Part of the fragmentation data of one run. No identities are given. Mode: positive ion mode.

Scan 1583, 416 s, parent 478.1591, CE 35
136.1310 100
145.0001 5
163.1361 6
215.1122 2
229.2475 2
230.2374 2
244.1244 2
248.3125 2
259.0691 7
262.3156 7
271.0602 7
274.1550 2
276.8039 6
280.0013 3
288.9734 29
297.9684 81
299.1638 2
305.1882 4
306.8954 11
315.2206 26
315.9498 70
318.9977 3
322.0745 4
323.0610 2
324.7650 56
330.1934 2
330.9835 9
332.1873 4
343.0840 4
347.2081 5
372.9063 2
377.3284 5
442.0249 12
449.4354 2
460.0813 96
469.0608 6

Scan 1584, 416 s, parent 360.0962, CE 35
110.0949 23
128.9608 34
147.0198 13
178.2015 26
181.0473 26
183.2170 9
197.0567 6
203.8811 85
206.9639 11
244.2433 85
245.2739 7
247.2442 100
248.1007 16
258.9052 14
262.1737 28
270.3059 29
272.2834 60
282.8907 31
285.1357 13
290.2560 8
295.2282 100
299.1178 9
300.1025 55
302.9991 16
315.8384 40
324.8677 13
326.3648 56
341.3640 16
342.1284 83
343.1551 37

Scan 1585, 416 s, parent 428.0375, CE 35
136.0956 100
232.1098 1
312.0099 1
330.0718 17
348.0275 8
409.9790 11

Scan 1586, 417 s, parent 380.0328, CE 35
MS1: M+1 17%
305.2967 2
312.0306 100

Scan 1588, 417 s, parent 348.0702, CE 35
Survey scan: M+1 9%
119.1258 6
136.0707 100

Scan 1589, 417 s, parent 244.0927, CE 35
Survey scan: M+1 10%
112.0737 100

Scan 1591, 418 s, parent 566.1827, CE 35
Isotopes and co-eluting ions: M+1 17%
177.1782 4
205.1227 5
272.1914 18
302.2180 15
326.9370 11
345.3301 6
346.2653 13
348.1915 34
354.2012 7
404.3540 28
434.0894 34
437.1978 39
462.0122 4
478.1611 8
486.2140 5
504.6733 19
512.6607 30
522.4293 12
531.2832 41
532.0153 8
538.4216 6
548.2123 100
550.0150 49
553.5922 10
554.3665 6

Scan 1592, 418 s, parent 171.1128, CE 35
71.1016 2
83.1014 15
85.0411 6
89.0745 36
97.1261 19
99.0855 3
103.0883 4
111.0827 12
113.1550 2
125.0892 32
129.0917 1
135.1374 4
139.0419 100
142.9882 20
147.9916 2
153.0803 28
154.1374 15

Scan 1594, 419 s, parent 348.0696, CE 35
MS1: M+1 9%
119.1494 5
136.0754 100

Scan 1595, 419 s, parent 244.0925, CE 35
112.0444 100

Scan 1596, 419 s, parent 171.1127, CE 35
69.0638 2
83.1089 14
97.0474 13
103.0930 3
111.1294 9
125.1264 21
127.0026 5
129.1079 2
139.0813 100
143.0816 12
148.1687 1
153.0990 38
154.1583 20

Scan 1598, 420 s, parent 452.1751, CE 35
218.1863 23
245.1482 75
275.2708 22
284.0292 54
301.8366 35
320.1332 85
336.0216 100
345.0734 38
351.2722 46
401.2389 24
409.3205 27

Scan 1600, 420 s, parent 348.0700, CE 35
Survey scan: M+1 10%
119.0487 6
136.0487 100

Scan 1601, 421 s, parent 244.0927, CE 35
112.0725 100

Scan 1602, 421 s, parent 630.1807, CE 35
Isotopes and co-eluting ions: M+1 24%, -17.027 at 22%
241.1033 3
245.1447 13
258.8920 4
287.0711 12
291.2448 3
292.0819 3
298.3532 6
302.7634 3
304.9626 10
306.1076 3
308.3158 8
323.2357 5
324.0670 4
332.9435 4
348.0834 3
362.0520 2
370.8370 2
414.8564 3
416.1560 3
439.0566 4
444.0392 2
450.0521 3
451.0147 3
468.3843 42
479.9170 4
484.0802 8
485.1928 3
486.2458 5
498.4278 4
563.1063 2
576.2573 3
595.0789 3
612.0193 14
613.1445 100
614.1490 80
615.1834 52

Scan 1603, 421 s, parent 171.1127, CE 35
71.1056 1
72.0922 1
73.0768 2
83.1075 2
89.1121 24
103.0411 2
110.1345 1
111.0863 5
125.1400 44
139.0409 100
143.0855 14
153.0910 47
154.1873 12
162.1537 3

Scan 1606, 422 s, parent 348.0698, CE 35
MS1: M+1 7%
119.1063 4
136.1115 100
330.0690 1

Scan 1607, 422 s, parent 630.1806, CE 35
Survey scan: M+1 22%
190.1523 5
238.2598 7
240.8322 12
244.0089 5
255.1294 6
272.1511 13
274.2574 15
292.1882 19
298.3055 7
305.1379 6
306.0275 6
321.2368 6
346.9758 7
355.0548 26
356.0949 11
367.3196 5
383.1134 37
388.3062 31
436.2606 10
437.1479 4
453.8849 24
460.4203 14
461.2332 14
478.7934 5
480.2775 24
485.1758 18
494.8608 7
509.5287 8
560.4332 11
583.7512 5
594.2126 8
596.3095 16
612.0333 28
613.0811 81
614.1228 100
615.0806 15

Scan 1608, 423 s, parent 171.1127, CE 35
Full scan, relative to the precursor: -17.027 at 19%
57.0087 2
72.0257 5
83.0250 6
97.0471 2
99.0225 2
103.0910 4
109.0870 3
125.1462 35
139.1048 100
140.9259 2
153.1586 93
154.0735 8

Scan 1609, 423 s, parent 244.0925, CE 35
112.0732 100
169.1247 2
226.0636 1

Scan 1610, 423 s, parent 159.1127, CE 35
80.9311 3
83.0944 1
113.1153 4
115.0475 6
116.1236 2
117.1518 5
127.1152 12
131.1035 10
136.0931 2
141.0647 100
142.0698 7
143.0999 1

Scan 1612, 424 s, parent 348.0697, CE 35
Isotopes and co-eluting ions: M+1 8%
119.1272 4
136.0934 100

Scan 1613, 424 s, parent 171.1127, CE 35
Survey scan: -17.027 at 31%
72.1049 7
85.1061 3
87.0168 5
89.0609 48
99.1285 1
125.1266 32
129.0964 3
139.0189 100
140.9847 2
143.1320 16
153.0603 89
154.0239 6
156.0773 4
157.1477 1

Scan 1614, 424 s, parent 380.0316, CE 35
311.9288 100

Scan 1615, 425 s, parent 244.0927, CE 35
112.0810 100
169.0447 4
202.1008 1
226.0700 1

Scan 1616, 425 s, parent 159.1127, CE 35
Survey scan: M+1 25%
81.1165 3
102.1252 2
113.0364 6
113.9964 3
114.9736 3
116.0573 2
117.1566 3
127.0814 7
131.0797 10
141.0022 100

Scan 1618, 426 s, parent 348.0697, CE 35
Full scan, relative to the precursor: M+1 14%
119.1582 5
136.0637 100
330.0700 1

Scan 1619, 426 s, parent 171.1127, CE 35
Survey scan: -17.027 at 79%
71.0859 5
76.8826 1
100.9755 4
103.0203 3
112.8842 2
124.9818 51
127.1644 5
129.0188 6
135.0317 2
139.0354 100
141.1596 3
143.1449 20
153.1270 85
157.1977 2

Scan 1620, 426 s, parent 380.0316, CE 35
311.9348 100

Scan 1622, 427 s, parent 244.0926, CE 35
112.0782 100
169.1445 5
176.9956 1
201.9105 3
226.1680 3

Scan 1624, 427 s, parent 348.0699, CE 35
119.0512 5
136.0960 100

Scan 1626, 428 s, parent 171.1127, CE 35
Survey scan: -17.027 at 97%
89.0780 58
107.0763 2
109.0951 4
113.1404 3
125.0417 27
127.0549 1
128.0950 1
129.0821 12
139.1386 91
141.0080 1
143.1219 20
151.0883 2
153.0697 100
155.0546 2
157.0024 2

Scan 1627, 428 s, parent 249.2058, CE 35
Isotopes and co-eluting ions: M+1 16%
97.0748 1
101.0823 8
115.0562 36
117.0785 14
132.9874 1
149.9950 2
163.0922 1
173.0768 100
174.9491 8
193.1209 2
203.1777 3
227.0654 1
231.0691 17
232.1188 5
239.7756 3

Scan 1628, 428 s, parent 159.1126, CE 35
71.0975 8
77.0807 3
99.0637 2
113.0804 4
114.0636 3
115.0219 8
117.0600 2
127.0536 10
136.1386 2
140.9875 100
150.1686 19

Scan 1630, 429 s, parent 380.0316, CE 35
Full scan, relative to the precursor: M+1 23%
311.9788 100

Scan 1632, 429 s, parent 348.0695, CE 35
119.0731 5
136.0725 100

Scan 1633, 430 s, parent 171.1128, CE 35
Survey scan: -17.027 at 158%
73.0489 1
89.0797 64
97.1324 3
100.0256 3
109.0916 2
125.1368 19
126.0529 8
139.0756 78
143.1758 19
153.1288 100

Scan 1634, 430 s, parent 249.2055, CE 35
79.0977 3
86.0956 23
107.9625 3
117.0721 4
131.0405 4
133.0413 4
135.0750 7
137.0413 8
147.0767 16
148.1388 5
149.1842 3
164.1905 3
167.9159 6
173.0691 99
176.9965 55
178.1207 6
180.1247 4
182.1653 7
187.0345 10
189.1007 18
192.2003 23
192.9563 5
194.7928 5
198.8911 9
202.1716 10
203.0680 97
205.1741 14
207.0730 14
210.7583 4
218.8955 4
220.1376 6
221.1309 24
223.1807 12
229.1853 5
231.1107 100
232.1490 22

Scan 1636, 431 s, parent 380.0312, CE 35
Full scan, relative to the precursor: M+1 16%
311.9263 100

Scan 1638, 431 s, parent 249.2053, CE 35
101.0689 5
115.0940 31
117.0685 12
133.1514 2
172.9755 100
174.9027 10
177.0002 1
189.1846 1
190.8910 2
193.1508 4
203.0675 2
221.1369 1
231.0889 15
232.1251 2
239.7936 1

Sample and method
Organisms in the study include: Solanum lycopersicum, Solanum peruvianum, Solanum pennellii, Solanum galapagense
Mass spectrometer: LTQ-FT (Thermo Fisher Scientific)
Sample: tissue: fruit; organism: Solanum peruvianum; cultivar: LA3858
Study: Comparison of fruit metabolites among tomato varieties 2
